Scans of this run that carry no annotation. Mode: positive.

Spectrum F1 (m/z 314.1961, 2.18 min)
70.0657 36
81.0703 1
114.0915 9
153.0186 3
163.1110 1
181.1222 1
184.1697 2
218.8681 2
254.1747 61
255.1783 5
296.1856 14
297.1889 2
308.8983 2
314.1958 100

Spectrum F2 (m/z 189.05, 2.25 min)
64.9242 10
64.9277 4
69.0340 8
91.0545 3
105.0701 4
129.0335 100
130.0377 3
131.0490 8
144.9469 8
146.0365 4
161.0596 62
165.0066 4

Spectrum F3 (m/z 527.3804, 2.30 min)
96.0811 5
114.0915 100
115.0949 10
132.1018 3
209.1648 8
227.1752 7
228.1592 37
229.1626 9
245.1858 8
322.2484 4
340.2585 5
341.2418 13
342.2463 5
358.2697 6

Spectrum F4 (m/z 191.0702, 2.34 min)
79.0548 2
91.0545 3
103.0545 32
119.0858 3
131.0492 30
135.0803 2
159.0440 100
160.0473 6
163.0753 2
191.0701 53

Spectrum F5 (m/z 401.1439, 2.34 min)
71.0496 2
95.0494 4
109.0287 3
109.0649 3
111.0807 17
123.0805 4
127.0390 100
128.0423 3
133.0652 3
151.0392 3
151.0754 8
161.0599 2
179.0701 23
197.0807 37

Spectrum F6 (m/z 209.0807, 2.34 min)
55.0185 83
79.0548 21
81.0703 76
93.0702 25
103.0544 25
121.0648 93
131.0491 26
145.0284 31
145.0680 38
149.0596 100
163.0750 20
177.0545 74
191.0703 44
203.9382 41

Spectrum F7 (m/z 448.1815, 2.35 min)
114.0918 14
121.0648 7
131.0483 4
149.0597 58
159.0439 43
162.8156 3
167.0706 3
177.0547 25
191.0702 100
192.0730 4
209.0809 4
285.1161 4
337.0622 4
373.0121 3

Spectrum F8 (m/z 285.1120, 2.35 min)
161.0596 16
165.0700 4
193.0649 6
221.0596 25
222.0643 3
225.0910 31
238.0623 6
253.0857 100
254.0906 12
261.0417 3
270.0883 4
285.1117 13

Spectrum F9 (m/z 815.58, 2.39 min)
64.0589 4
64.0627 4
160.1648 1
630.3228 1
815.5818 100

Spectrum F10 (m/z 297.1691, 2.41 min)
71.0134 39
81.0704 19
93.0702 22
107.0858 19
121.1015 15
135.0805 38
135.1169 14
147.1169 29
149.1326 18
163.1483 20
173.1327 26
175.1113 16
191.1431 54
205.1223 100

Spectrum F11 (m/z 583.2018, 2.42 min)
117.0333 3
145.0283 34
149.0596 16
159.0442 2
177.0546 100
178.0576 5
191.0699 10
195.0650 3
209.0809 4

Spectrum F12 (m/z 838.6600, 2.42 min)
96.0812 24
114.0915 100
209.1646 83
226.1907 26
228.1591 53
322.2487 78
323.2551 22
339.2743 25
341.2431 41
435.3329 46
452.3578 23
548.4199 27
792.5972 33
793.5948 32

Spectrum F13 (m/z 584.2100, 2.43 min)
117.0337 4
121.0648 3
145.0284 37
146.0319 5
149.0597 15
150.0630 2
159.0443 2
177.0547 100
178.0580 17
191.0703 10
192.0741 2
195.0648 3
209.0807 3

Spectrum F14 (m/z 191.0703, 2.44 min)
77.0389 3
79.0546 4
91.0546 3
95.0493 2
103.0545 3
119.0857 10
131.0491 18
132.0571 4
135.0803 3
159.0439 100
160.0473 6
163.0750 2
191.0701 60

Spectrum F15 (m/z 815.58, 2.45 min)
229.8533 1
423.9028 1
662.1877 1
815.5806 100

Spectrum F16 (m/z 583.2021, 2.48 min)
114.0917 8
145.0285 29
149.0599 12
177.0545 100
178.0578 3
191.0700 11
209.0816 2

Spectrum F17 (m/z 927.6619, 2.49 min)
927.6617 100

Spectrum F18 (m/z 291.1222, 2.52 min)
159.0801 23
170.0724 17
171.0800 16
187.0751 31
189.0908 15
198.0674 9
199.0752 12
204.0777 11
216.0780 26
231.1012 71
232.1040 8
249.1117 100
250.1155 9
291.1223 35

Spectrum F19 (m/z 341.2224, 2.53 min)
69.0704 3
96.0811 7
110.0966 2
113.1074 2
114.0915 70
115.0949 5
138.1275 8
209.1649 4
226.1905 2
227.1749 2
228.1591 9
322.2481 3
323.2107 7
341.2220 100

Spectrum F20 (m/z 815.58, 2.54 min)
195.9606 1
243.0153 1
250.1828 1
318.7268 1
346.0856 1
471.0648 1
509.7167 1
520.5504 1
715.0656 1
815.5801 100

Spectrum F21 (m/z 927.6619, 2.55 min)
927.6614 100

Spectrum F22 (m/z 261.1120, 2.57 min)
131.0853 5
141.0696 10
157.0644 5
159.0800 11
169.0643 9
170.0720 6
174.0674 8
186.0674 12
189.0906 44
191.1057 5
201.0906 100
202.0941 8
219.1011 56
261.1092 8

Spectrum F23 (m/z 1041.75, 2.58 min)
1040.7448 86
1041.7473 100

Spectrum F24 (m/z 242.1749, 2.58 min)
70.0657 26
71.0496 2
95.0859 3
142.0862 2
149.0233 4
182.1539 52
183.1576 4
208.8829 1
224.1642 3
242.1748 100

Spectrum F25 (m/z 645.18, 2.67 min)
114.0915 43
123.0442 20
147.0439 12
153.0158 9
175.0390 8
189.0542 10
215.0318 22
227.0518 14
228.1588 18
229.0465 10
245.0628 100
247.0574 16
423.1225 8
451.1203 64

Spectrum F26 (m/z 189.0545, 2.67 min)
105.0699 1
129.0334 15
130.0369 1
131.0489 2
146.0358 1
161.0595 11
161.0956 1
189.0543 100

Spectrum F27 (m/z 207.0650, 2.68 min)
79.0547 5
91.0545 32
119.0491 83
120.0526 5
133.0644 6
145.0282 10
147.0438 70
175.0387 28
177.0543 12
179.0696 5
184.9690 14
189.0543 100
190.0576 7
207.0647 20

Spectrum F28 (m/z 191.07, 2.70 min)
61.0110 2
79.0547 4
91.0547 4
103.0547 17
105.9630 2
119.0859 6
131.0492 25
132.0562 2
135.0806 4
148.0519 2
159.0441 100
160.0474 5
163.0759 4
191.0706 54

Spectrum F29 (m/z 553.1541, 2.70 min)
83.1201 2
114.0911 4
147.0435 17
175.0405 3
187.0600 3
189.0543 100
190.0576 10
211.0362 25
213.9632 2
229.0463 3
245.0630 43
257.0431 4
289.0674 3
452.4465 3

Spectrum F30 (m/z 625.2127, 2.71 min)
114.0914 6
117.0334 3
121.0649 3
135.0441 2
145.0282 33
149.0595 14
159.0441 3
167.0700 2
177.0544 100
178.0579 6
191.0700 14
195.0649 5
209.0808 4

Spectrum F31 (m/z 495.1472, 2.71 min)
107.0006 5
114.0915 35
177.0543 6
199.0359 10
227.0517 7
231.0624 100
232.0669 5
245.0641 7
259.0575 30
285.0039 5
291.0830 16
387.1275 4
435.1272 19
495.1451 20

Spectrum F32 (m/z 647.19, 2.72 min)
65.0807 23
114.0914 60
149.0596 16
177.0549 29
199.0368 33
209.0809 21
217.0466 28
227.0920 22
228.1595 16
235.0579 17
245.0629 18
249.0734 100
443.1310 20
453.1365 21

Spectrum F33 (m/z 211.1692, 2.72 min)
71.0498 55
81.0341 12
81.0706 18
93.0703 13
95.0496 12
95.0857 15
99.0443 23
105.0703 50
107.0859 100
119.0857 13
125.0962 13
133.1015 18
135.1170 28
175.1481 25

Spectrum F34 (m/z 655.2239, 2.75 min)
63.8870 18
114.0914 4
119.0491 13
147.0439 20
149.0595 25
175.0387 80
176.0428 5
177.0542 14
191.0697 17
195.0651 6
207.0647 100
208.0688 6
209.0810 5
224.0666 4

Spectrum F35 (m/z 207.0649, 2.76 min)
91.0545 40
99.0442 13
119.0492 100
145.0286 8
147.0437 87
147.1166 10
149.0957 12
175.0387 66
176.0826 15
179.0701 15
184.9692 21
189.0543 42
192.0416 10
207.0645 24

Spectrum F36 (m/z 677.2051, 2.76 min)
114.0916 21
149.0594 12
177.0543 27
207.0655 29
209.0808 24
217.0464 40
227.0907 27
229.0476 24
231.0628 12
235.0578 25
245.0630 25
249.0732 100
453.1360 40
473.1416 13

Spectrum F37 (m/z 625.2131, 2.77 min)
109.0285 3
117.0336 3
121.0646 3
127.0391 3
145.0282 34
149.0595 24
159.0436 2
167.0698 4
177.0544 100
178.0578 4
187.0600 2
191.0700 13
195.0647 4
209.0804 5

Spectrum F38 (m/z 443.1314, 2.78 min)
64.0210 44
64.0246 11
114.0914 100
147.0424 6
177.0545 37
199.0360 28
209.1649 10
217.0463 34
228.1592 19
231.0617 6
235.0574 17
249.0730 74
340.2592 6
443.1328 57

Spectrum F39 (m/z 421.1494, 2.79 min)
96.0812 4
114.0915 51
115.0946 3
117.0336 3
145.0283 41
146.0307 3
149.0597 13
177.0545 100
178.0577 5
209.1643 4
228.1593 7

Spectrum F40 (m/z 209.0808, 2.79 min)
93.0702 23
107.0856 17
121.0649 77
121.1013 15
131.0854 39
145.1010 23
149.0597 100
149.0958 35
159.0442 14
163.1119 14
177.0546 59
185.9277 15
191.1066 15
203.9381 37

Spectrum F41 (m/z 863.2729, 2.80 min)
177.0549 9
199.0368 12
217.0474 15
235.0580 4
249.0730 33
296.3389 3
411.1053 3
434.2487 2
443.1313 100
444.1326 10
591.3572 2
642.4760 2

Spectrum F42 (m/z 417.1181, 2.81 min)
114.0913 68
131.0490 23
132.0569 42
133.0651 21
160.0517 45
161.0595 100
167.0699 35
177.0552 21
180.0779 35
182.0936 20
192.0777 61
207.0286 67
221.0441 44
367.0804 29

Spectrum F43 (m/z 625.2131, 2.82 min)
85.0287 3
109.0286 7
114.0914 7
121.0647 3
127.0388 5
145.0281 34
149.0594 20
167.0698 3
177.0543 100
178.0579 5
181.0851 3
191.0699 15
195.0647 5
209.0805 6

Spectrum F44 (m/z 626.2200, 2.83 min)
81.0337 3
109.0285 11
114.0912 3
121.0645 3
127.0386 6
145.0281 37
146.0315 5
149.0594 19
159.0439 4
167.0705 3
177.0543 100
178.0576 18
191.0700 14
195.0648 4

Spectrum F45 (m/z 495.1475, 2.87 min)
114.0915 9
127.0390 4
199.0360 13
227.0527 8
231.0624 100
232.0659 7
233.1171 7
241.0464 8
245.0626 49
259.0572 47
273.0735 7
291.0828 16
435.1266 21
495.1481 40

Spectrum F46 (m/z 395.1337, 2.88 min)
69.0340 15
81.0339 34
85.0288 13
109.0284 10
131.0490 11
139.0385 11
149.0595 13
159.0436 14
165.0546 33
173.0596 14
177.0542 27
189.0543 100
191.0703 18
201.0537 10

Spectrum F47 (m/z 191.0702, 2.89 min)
79.0547 3
91.0545 3
103.0544 28
119.0854 4
131.0490 28
135.0801 3
159.0438 100
160.0471 5
163.0754 3
191.0699 55

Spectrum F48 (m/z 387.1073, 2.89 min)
64.0083 46
114.0914 43
131.0491 70
137.0599 24
145.0647 23
147.0435 20
150.0672 33
161.0594 13
162.0672 64
179.0335 17
207.0284 100
209.0437 34
263.0553 24
337.0709 29

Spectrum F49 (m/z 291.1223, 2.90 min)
81.0702 11
131.0858 16
149.0959 11
159.0801 23
161.0955 11
170.0724 16
171.0805 13
187.0753 29
189.0906 12
198.0673 11
216.0778 28
231.1011 73
249.1118 100
291.1231 37

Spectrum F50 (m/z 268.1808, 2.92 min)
74.0969 100
175.1228 12
195.0916 49
196.0947 3
268.1803 14

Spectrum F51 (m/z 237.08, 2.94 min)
55.9351 50
169.9329 34
176.0465 62
178.0624 32
183.9120 66
191.0333 39
193.0497 41
201.9223 41
203.9381 24
204.0416 36
207.0293 43
213.9227 94
219.9326 14
222.0522 100

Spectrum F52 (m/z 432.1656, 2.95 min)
79.0547 5
105.0702 5
114.0915 23
131.0491 30
133.0646 5
145.0653 5
161.0599 18
162.0673 97
163.0728 6
167.0707 6
207.0286 25
209.0446 9
337.0703 100
338.0735 9

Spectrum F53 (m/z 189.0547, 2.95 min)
69.0340 1
105.0699 1
119.0856 1
129.0335 18
131.0490 2
133.0648 1
133.1011 1
145.1012 1
147.1167 1
159.0432 1
161.0596 13
161.0957 1
171.1165 1
189.0545 100

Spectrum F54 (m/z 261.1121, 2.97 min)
131.0854 6
141.0699 11
157.0646 5
159.0802 11
169.0645 11
174.0673 9
186.0675 16
189.0908 45
190.0941 5
191.1061 5
201.0907 100
202.0942 11
219.1014 58
261.1087 10

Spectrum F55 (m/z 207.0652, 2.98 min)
79.0546 8
91.0545 56
115.9642 8
119.0492 100
120.0524 6
147.0438 99
148.0470 6
149.0958 8
165.0542 6
175.0389 25
179.0700 11
184.9691 15
189.0543 13
207.0649 18

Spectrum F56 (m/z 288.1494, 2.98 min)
94.0654 11
195.0914 100
196.0948 7
288.1490 66

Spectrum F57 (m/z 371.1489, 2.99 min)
114.0913 25
137.0596 100
159.0808 35
167.0699 50
217.0856 79
233.0953 22
241.0845 30
247.0962 24
249.0907 27
261.0893 44
285.0758 60
293.1151 34
300.0986 52
313.1054 29

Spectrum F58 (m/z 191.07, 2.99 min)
79.0547 3
91.0545 5
103.0544 31
119.0856 3
130.0367 3
131.0491 27
131.0854 11
135.0802 5
159.0438 100
160.0471 7
162.0628 3
163.0754 3
177.0543 3
191.0704 57

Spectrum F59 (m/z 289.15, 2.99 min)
92.0495 3
94.0654 10
195.0914 100
196.0949 19
289.1522 20

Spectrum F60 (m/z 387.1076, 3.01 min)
63.8866 35
114.0913 14
130.0413 20
131.0491 66
137.0595 62
145.0647 28
147.0439 20
150.0670 11
161.0592 14
162.0672 100
181.0491 16
207.0282 34
209.0437 13
337.0704 43

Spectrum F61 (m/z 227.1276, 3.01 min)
69.0704 18
79.0546 21
81.0703 43
83.0858 18
93.0700 49
95.0859 46
107.0494 24
107.0857 40
121.1012 25
135.1167 100
145.1011 55
163.1114 93
185.1176 17
227.1277 22

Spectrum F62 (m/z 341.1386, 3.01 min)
137.0595 100
175.0750 21
187.0750 33
189.0905 21
211.0750 17
231.0797 15
239.0698 29
263.1061 35
270.0881 28
271.0958 38
276.0779 13
279.1008 14
283.0959 17
291.1008 71

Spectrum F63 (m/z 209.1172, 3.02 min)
67.0548 33
79.0547 52
81.0703 46
83.0860 28
93.0702 100
95.0858 95
107.0857 72
121.0648 35
121.1013 26
135.1167 79
145.1010 58
163.0387 51
163.1115 44
203.9380 27

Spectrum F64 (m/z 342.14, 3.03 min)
137.0595 100
138.0629 15
175.0751 24
187.0750 31
189.0908 21
211.0751 14
239.0696 23
263.1062 28
270.0882 26
271.0950 42
276.0776 14
283.0955 17
291.1008 59
292.1051 30

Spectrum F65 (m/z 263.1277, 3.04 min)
128.0619 4
143.0854 34
144.0888 2
171.0802 48
172.0837 5
175.0751 100
176.0784 8
177.0907 14
188.0826 3
203.1062 18

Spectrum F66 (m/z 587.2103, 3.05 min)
60.9568 3
114.0916 6
228.2603 5
243.0239 4
385.0761 6
404.3138 4
410.1140 5
425.1578 6
448.2703 4
512.7540 4
539.8080 4
550.3837 3
587.2097 100

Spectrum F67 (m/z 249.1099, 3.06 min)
81.0703 7
85.0289 4
95.0859 4
105.0699 3
107.0495 3
133.1006 4
153.0179 7
161.0595 6
161.0957 4
189.0543 100
190.0574 7
203.9372 7
208.9432 3
249.1104 14

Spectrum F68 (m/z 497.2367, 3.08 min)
62.8913 3
114.0912 11
243.0478 4
245.0629 62
246.0669 3
260.9798 3
437.2139 100
438.2176 12
448.3694 3
497.2333 34

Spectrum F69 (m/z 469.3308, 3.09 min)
95.0858 79
107.0857 59
109.1013 49
119.0854 39
121.1012 74
133.1010 42
135.1165 100
147.1168 40
149.1322 55
189.1633 97
191.1791 43
203.1792 54
377.3182 37
423.3258 48

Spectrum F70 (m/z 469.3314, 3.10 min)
81.0701 35
95.0857 86
107.0856 58
109.1013 54
119.0856 52
121.1011 74
133.1012 38
135.1166 97
147.1162 39
149.1322 62
189.1634 100
191.1792 47
203.1794 44
423.3259 35

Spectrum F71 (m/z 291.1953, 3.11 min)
67.0547 42
79.0545 44
81.0702 71
93.0703 51
105.0701 46
107.0492 65
107.0857 48
119.0857 50
131.0853 43
135.0804 88
145.1006 45
149.0958 95
273.1840 47
291.1941 100

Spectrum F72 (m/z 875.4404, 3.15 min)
185.0416 39
227.0511 5
245.0629 39
295.1987 4
381.2024 3
401.8136 4
627.3915 4
669.3961 100
670.4000 30
685.9988 4
773.6475 3
824.6457 3
831.4460 27
832.4455 12

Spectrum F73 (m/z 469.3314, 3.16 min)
93.0702 28
95.0858 66
105.0701 32
107.0857 55
109.1012 38
119.0855 47
121.1011 64
123.1168 29
133.1010 35
135.1166 76
147.1165 45
149.1322 49
189.1634 100
203.1791 34

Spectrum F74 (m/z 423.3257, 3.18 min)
81.0704 38
95.0859 77
107.0858 47
109.1014 41
119.0857 47
121.1012 43
135.1167 48
163.1479 37
189.1636 48
201.1636 52
227.1792 37
281.2262 49
377.3201 100
423.3252 67

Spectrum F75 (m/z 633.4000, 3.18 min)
64.0740 84
71.0497 90
85.0288 100
95.0857 72
107.0857 38
109.1014 37
121.1014 79
135.1165 81
149.1325 39
163.1477 67
187.1482 26
189.1632 87
191.1791 52
203.1790 27

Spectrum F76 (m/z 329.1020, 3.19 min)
161.0594 28
205.0491 27
210.0676 10
221.0597 14
222.0673 13
225.0904 21
238.0621 29
253.0856 34
269.0807 18
279.0646 29
297.0754 100
298.0791 10
311.0911 19
329.1003 11

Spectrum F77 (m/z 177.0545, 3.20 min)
91.0544 11
93.0702 18
103.0542 11
105.0701 25
107.0859 11
117.0336 40
121.0649 17
121.1013 18
128.9504 21
131.0489 11
145.0282 100
149.0594 53
159.0438 25
177.0544 89

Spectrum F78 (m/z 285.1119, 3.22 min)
161.0594 15
165.0695 3
193.0646 6
210.0672 3
221.0593 24
222.0638 3
225.0906 29
238.0617 5
253.0854 100
254.0903 14
270.0879 4
285.1116 11

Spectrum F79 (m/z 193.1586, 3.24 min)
69.0704 30
81.0703 32
83.0494 49
95.0857 35
105.0701 33
107.0856 39
109.1011 40
119.0855 45
121.1012 34
133.0283 33
133.1009 59
135.1166 78
175.1478 72
193.1584 100

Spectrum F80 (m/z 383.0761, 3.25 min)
68.9975 9
107.0491 4
114.0912 5
135.0438 2
149.0228 4
163.0385 14
175.0383 5
177.0544 14
179.0336 48
191.0335 57
192.0415 10
208.0366 2
368.0523 15
383.0754 100

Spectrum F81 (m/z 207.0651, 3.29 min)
79.0547 10
91.0545 52
107.0492 7
109.0285 9
115.9645 6
119.0492 100
147.0439 88
148.0474 6
161.0958 6
165.0545 5
175.0387 19
184.9690 9
189.0544 14
207.0653 6

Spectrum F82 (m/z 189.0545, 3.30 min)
64.0750 2
91.0545 1
105.0700 1
129.0334 18
130.0365 1
131.0489 2
131.0852 1
133.0645 1
143.0855 1
145.1011 1
146.0359 1
161.0595 12
171.1164 1
189.0543 100

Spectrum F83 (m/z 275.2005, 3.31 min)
67.0547 25
81.0703 44
91.0546 40
93.0702 32
95.0858 35
105.0700 81
107.0858 32
119.0855 74
131.0857 24
133.1011 85
145.1010 35
147.1167 66
159.1167 29
275.2002 100

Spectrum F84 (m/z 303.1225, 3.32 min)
81.0701 2
95.0856 3
147.0438 100
148.0473 8
151.0388 13
151.0753 34
153.0179 59
163.0383 8
177.0544 71
178.0567 3
179.0339 9
179.0701 16
208.8827 4
226.8929 3

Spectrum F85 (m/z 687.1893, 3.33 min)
63.8860 25
63.8898 7
147.0437 20
153.0156 8
177.0544 4
189.0542 100
197.0201 7
211.0362 25
227.0517 9
229.0466 15
245.0625 37
257.0414 33
289.0671 25
493.1311 27

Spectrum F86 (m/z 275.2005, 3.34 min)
55.0549 26
67.0547 34
79.0546 27
81.0703 44
91.0545 50
93.0702 35
95.0858 37
105.0701 79
107.0858 43
119.0855 71
133.1011 100
145.1009 31
147.1166 56
275.2002 68

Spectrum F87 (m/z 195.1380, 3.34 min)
67.0548 47
69.0704 22
81.0703 100
90.9481 22
91.0547 29
93.0702 57
95.0858 47
107.0858 34
118.9248 37
133.1012 47
135.1167 57
149.1325 25
159.1166 22
177.1274 21

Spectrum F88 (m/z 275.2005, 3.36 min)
67.0547 26
79.0546 24
81.0702 41
91.0545 40
93.0701 36
95.0858 37
105.0700 79
107.0856 34
119.0855 67
121.1011 26
133.1010 100
145.1010 28
147.1165 69
275.2000 90

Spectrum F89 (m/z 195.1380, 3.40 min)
67.0548 47
81.0340 55
81.0703 100
90.9479 43
91.0545 35
93.0702 90
95.0858 86
107.0856 38
118.9248 47
133.1011 40
135.1168 71
137.0959 70
159.1165 46
195.1376 39

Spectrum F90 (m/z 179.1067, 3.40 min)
59.0497 5
91.0544 6
93.0702 23
95.0495 6
105.0701 13
107.0857 43
119.0856 6
121.0648 15
133.1010 100
134.1043 5
134.9560 5
135.1167 5
161.0958 57
179.1064 83

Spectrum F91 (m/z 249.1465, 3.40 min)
81.0701 5
95.0859 4
107.0856 4
119.0491 5
119.0857 4
121.1013 4
133.1007 4
161.0590 5
161.0958 4
189.0543 100
190.0583 9
203.9384 5
226.9540 9
249.1455 41

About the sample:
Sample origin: Euphorbiaceae
MS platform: Q-Exactive Plus
Preparation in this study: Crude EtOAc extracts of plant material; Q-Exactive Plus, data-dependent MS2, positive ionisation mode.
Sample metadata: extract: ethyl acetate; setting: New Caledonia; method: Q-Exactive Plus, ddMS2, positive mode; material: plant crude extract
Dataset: New Caledonian Euphorbiaceae part1
MassIVE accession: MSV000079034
